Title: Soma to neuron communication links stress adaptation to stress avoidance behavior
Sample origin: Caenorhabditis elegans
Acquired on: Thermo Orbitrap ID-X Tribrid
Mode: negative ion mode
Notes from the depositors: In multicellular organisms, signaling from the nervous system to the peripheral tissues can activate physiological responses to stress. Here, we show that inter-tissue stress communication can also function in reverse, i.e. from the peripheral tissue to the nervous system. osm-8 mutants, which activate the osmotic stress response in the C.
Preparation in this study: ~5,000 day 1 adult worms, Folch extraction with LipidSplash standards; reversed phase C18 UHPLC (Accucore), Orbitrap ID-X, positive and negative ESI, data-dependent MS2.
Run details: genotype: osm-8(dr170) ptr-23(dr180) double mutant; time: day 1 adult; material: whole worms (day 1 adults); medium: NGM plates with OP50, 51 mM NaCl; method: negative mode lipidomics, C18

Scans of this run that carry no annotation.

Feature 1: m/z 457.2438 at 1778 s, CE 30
59.0139(1.00) / 217.0036(0.62) / 61.9883(0.49) / 131.0278(0.40) / 299.1452(0.38) / 181.0119(0.30) / 119.9376(0.30)

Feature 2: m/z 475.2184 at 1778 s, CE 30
217.0035(1.00) / 59.0138(0.56) / 363.7789(0.42) / 100.9334(0.39) / 67.0844(0.36) / 63.9786(0.35)

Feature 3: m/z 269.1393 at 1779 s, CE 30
269.2492(1.00) / 269.2128(0.57) / 269.1772(0.26) / 268.2386(0.18)

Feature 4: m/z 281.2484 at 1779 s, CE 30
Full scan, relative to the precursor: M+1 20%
281.2485(1.00) / 281.1828(0.01) / 281.3300(0.01) / 281.1407(0.01) / 281.3115(0.01)

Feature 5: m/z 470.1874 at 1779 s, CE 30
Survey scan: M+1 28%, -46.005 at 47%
61.9884(1.00) / 126.6463(0.31) / 98.1159(0.30) / 85.4204(0.26) / 162.4529(0.25) / 71.4872(0.25) / 67.4606(0.24)

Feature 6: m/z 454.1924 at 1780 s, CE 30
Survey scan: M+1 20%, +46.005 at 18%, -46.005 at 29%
61.9884(1.00) / 169.2891(0.27) / 54.4011(0.26) / 312.2145(0.26) / 66.4349(0.25) / 70.4236(0.25) / 63.1724(0.24) / 127.3507(0.24) / 57.4099(0.23)

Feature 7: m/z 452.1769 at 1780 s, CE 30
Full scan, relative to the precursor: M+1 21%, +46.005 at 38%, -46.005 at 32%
61.9881(1.00) / 367.6319(0.20) / 50.7938(0.20) / 172.2132(0.20) / 444.2841(0.19) / 73.8409(0.18)

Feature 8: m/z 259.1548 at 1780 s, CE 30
87.0088(1.00) / 59.0139(0.83) / 259.1534(0.80) / 143.0715(0.42) / 254.2025(0.37) / 244.1333(0.37)

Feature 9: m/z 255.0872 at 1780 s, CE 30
173.0443(1.00)

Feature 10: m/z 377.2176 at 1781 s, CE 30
59.0137(1.00) / 97.0659(0.65) / 71.9536(0.57) / 169.1062(0.56) / 85.9124(0.52) / 310.1620(0.51)

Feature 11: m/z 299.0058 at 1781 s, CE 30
217.0030(1.00) / 59.0139(0.23) / 87.0090(0.19) / 113.0609(0.10)

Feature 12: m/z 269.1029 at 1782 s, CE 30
152.0934(1.00)

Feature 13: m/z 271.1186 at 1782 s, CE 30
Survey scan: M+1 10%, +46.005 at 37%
271.1190(1.00) / 87.0087(0.34)

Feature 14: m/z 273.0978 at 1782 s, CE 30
59.0139(1.00) / 213.0777(0.80) / 273.1010(0.68) / 87.0089(0.55) / 187.7860(0.28) / 56.0569(0.27)

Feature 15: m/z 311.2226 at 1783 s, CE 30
311.2229(1.00) / 52.3993(0.52)

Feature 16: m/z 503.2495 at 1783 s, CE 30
59.0139(1.00) / 113.0602(0.66) / 158.9764(0.64) / 66.9402(0.48) / 158.9171(0.47) / 97.0664(0.47)

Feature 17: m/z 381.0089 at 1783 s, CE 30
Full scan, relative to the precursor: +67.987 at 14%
217.0030(1.00) / 61.9884(0.18) / 311.5860(0.18) / 99.5646(0.18) / 91.3135(0.16) / 91.9562(0.15)

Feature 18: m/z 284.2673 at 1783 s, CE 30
284.2676(1.00) / 59.0139(0.12) / 55.0482(0.11) / 209.2303(0.09) / 50.8998(0.09) / 114.1349(0.08)

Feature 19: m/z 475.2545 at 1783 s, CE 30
217.0036(1.00) / 59.0136(0.43) / 61.9884(0.33) / 246.2998(0.25) / 156.8365(0.24) / 337.7152(0.23)

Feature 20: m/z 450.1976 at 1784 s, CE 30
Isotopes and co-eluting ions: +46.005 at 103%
61.9883(1.00) / 304.7388(0.22) / 137.1560(0.20) / 68.5759(0.20) / 261.5026(0.19) / 78.1984(0.18) / 202.5447(0.18) / 50.6977(0.17)

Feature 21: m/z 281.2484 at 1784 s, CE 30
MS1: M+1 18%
281.2486(1.00) / 281.1829(0.01) / 281.3304(0.01) / 281.1408(0.01)

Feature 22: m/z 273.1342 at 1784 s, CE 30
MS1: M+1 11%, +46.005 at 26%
59.0140(1.00) / 213.0762(0.84) / 273.1368(0.78) / 87.0090(0.58) / 169.0874(0.27)

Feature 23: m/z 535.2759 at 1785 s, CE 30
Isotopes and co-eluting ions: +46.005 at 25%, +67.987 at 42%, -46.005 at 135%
61.9883(1.00) / 528.2950(0.92) / 196.2023(0.79) / 83.5326(0.78) / 91.7353(0.72) / 132.5078(0.72) / 123.7243(0.71) / 65.6592(0.69)

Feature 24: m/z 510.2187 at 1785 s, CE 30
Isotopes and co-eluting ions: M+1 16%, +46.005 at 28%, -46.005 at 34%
61.9881(1.00) / 450.9808(0.21) / 403.8744(0.21) / 245.9665(0.20) / 395.9757(0.20) / 64.0678(0.20) / 89.8658(0.19)

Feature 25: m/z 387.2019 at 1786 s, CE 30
59.0139(1.00) / 387.2051(0.61) / 141.0170(0.37) / 214.1354(0.35) / 87.0090(0.31) / 235.8369(0.31) / 97.1279(0.30) / 214.1089(0.29) / 363.3542(0.29)

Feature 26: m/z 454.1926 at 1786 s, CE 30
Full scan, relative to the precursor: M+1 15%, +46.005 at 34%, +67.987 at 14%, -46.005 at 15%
61.9883(1.00) / 117.2021(0.25) / 99.5872(0.21)

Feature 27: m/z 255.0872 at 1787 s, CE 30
65.9200(1.00)

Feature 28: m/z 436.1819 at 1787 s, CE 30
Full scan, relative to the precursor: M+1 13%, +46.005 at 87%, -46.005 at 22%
61.9882(1.00) / 307.9889(0.28) / 313.8866(0.21) / 107.5837(0.20) / 64.7372(0.19) / 63.2924(0.18) / 72.7467(0.18)

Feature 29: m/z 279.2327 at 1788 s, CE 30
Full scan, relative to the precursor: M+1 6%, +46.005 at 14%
279.2333(1.00) / 75.8247(0.09)

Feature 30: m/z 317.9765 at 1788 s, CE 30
59.0138(1.00) / 235.9745(0.62) / 99.0448(0.33) / 87.0090(0.16)

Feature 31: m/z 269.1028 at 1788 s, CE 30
237.9109(1.00) / 143.0723(0.95)

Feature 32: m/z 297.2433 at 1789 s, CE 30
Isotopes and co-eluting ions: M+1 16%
297.2439(1.00) / 121.0297(0.07)

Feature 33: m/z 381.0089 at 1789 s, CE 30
217.0031(1.00) / 61.9883(0.40) / 286.3146(0.15) / 152.9823(0.14) / 334.1028(0.14) / 50.9968(0.13)

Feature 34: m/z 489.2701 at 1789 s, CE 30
61.9885(1.00) / 59.0140(0.84) / 410.3198(0.59) / 489.2742(0.58) / 140.0659(0.55)

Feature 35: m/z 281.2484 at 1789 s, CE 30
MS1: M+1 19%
281.2485(1.00) / 281.1826(0.01) / 281.3299(0.01) / 281.1407(0.01) / 281.3123(0.01)

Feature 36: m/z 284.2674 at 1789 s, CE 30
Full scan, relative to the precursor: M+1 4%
284.2675(1.00) / 181.1537(0.10) / 121.0301(0.09)

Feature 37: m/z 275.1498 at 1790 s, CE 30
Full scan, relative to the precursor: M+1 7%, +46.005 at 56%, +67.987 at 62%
275.1516(1.00) / 87.0089(0.85) / 143.0717(0.69) / 89.1130(0.58) / 59.0140(0.56) / 197.1963(0.51)

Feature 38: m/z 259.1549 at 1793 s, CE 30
87.0090(1.00) / 259.1566(0.87) / 59.0139(0.58) / 99.0451(0.57) / 180.1378(0.30) / 57.0345(0.29) / 167.1039(0.27)

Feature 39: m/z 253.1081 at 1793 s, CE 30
209.1557(1.00) / 137.1120(0.32) / 120.2301(0.30)

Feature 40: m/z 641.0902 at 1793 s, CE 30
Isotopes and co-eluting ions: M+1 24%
94.9969(1.00) / 173.0258(0.78) / 158.9755(0.71) / 100.9339(0.56) / 169.0294(0.46) / 303.3147(0.45)

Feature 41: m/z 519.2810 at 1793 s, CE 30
59.0138(1.00) / 137.0589(0.60) / 269.0645(0.55) / 137.9344(0.53)

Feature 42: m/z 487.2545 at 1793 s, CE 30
59.0138(1.00) / 87.0295(0.40) / 128.9816(0.36) / 266.2879(0.36) / 182.0684(0.34) / 67.9175(0.30)

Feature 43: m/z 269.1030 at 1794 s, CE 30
186.0436(1.00) / 79.0794(0.93) / 54.0558(0.85)

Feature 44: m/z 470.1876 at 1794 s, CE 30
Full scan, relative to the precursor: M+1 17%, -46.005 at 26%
61.9883(1.00) / 96.0942(0.23) / 306.9299(0.21) / 275.7844(0.19)

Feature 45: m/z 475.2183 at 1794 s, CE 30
217.0033(1.00) / 59.0139(0.61) / 57.0349(0.37) / 372.2367(0.29) / 296.9300(0.28) / 148.9767(0.26)

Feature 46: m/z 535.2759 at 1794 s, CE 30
158.9761(1.00) / 100.9338(0.92) / 375.6579(0.82) / 56.8892(0.70) / 59.0139(0.67) / 74.8904(0.62) / 499.9139(0.61)

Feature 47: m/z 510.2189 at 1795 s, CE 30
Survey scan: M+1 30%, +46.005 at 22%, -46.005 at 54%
61.9885(1.00) / 314.6955(0.28) / 70.8949(0.26) / 66.0620(0.25)

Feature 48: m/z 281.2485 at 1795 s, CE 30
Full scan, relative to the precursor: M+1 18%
281.2486(1.00) / 281.1829(0.01) / 281.1409(0.01) / 281.3304(0.01)

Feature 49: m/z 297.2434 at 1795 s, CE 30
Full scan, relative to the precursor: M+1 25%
297.2430(1.00) / 121.0295(0.11)

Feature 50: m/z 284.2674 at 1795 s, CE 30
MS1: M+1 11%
284.2675(1.00) / 199.2355(0.10) / 121.0297(0.09) / 148.7299(0.09) / 64.2912(0.09) / 120.3123(0.08) / 71.7591(0.08) / 51.1045(0.08) / 52.8529(0.07)

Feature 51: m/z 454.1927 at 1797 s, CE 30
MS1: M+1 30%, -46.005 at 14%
61.9883(1.00) / 342.8177(0.28) / 60.6032(0.28) / 124.6518(0.25)

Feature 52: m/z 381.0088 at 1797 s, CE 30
217.0028(1.00) / 61.9883(0.25) / 59.0138(0.19) / 312.0414(0.17) / 266.2374(0.17) / 171.0574(0.15)

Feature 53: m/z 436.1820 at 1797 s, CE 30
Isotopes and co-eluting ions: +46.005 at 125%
61.9880(1.00) / 123.6003(0.23) / 74.1183(0.23) / 61.3212(0.23) / 106.5228(0.22)

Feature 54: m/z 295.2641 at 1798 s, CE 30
295.2650(1.00) / 169.9976(0.13) / 70.9692(0.11)

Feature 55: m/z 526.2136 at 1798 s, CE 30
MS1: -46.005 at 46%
61.9884(1.00) / 95.2634(0.34) / 358.5008(0.32) / 68.7735(0.31) / 62.2613(0.31) / 59.8390(0.26) / 194.2508(0.26) / 58.4542(0.24)

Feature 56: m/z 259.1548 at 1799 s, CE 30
59.0139(1.00) / 87.0090(0.86) / 259.1533(0.57) / 143.0716(0.32)

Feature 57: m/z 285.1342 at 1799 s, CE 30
59.0139(1.00)

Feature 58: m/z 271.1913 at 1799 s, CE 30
271.1936(1.00) / 59.0138(0.75) / 69.9524(0.54) / 95.0323(0.47) / 66.0911(0.46)

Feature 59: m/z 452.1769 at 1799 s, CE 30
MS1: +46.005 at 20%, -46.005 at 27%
61.9881(1.00) / 263.9222(0.16) / 280.7888(0.14) / 52.0647(0.13)

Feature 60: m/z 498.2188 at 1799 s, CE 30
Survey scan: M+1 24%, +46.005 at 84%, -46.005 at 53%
61.9884(1.00) / 64.6704(0.34) / 100.6151(0.31) / 284.3418(0.31)

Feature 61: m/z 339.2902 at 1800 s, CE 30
339.2910(1.00) / 76.9438(0.32) / 142.7919(0.32) / 153.1286(0.28)
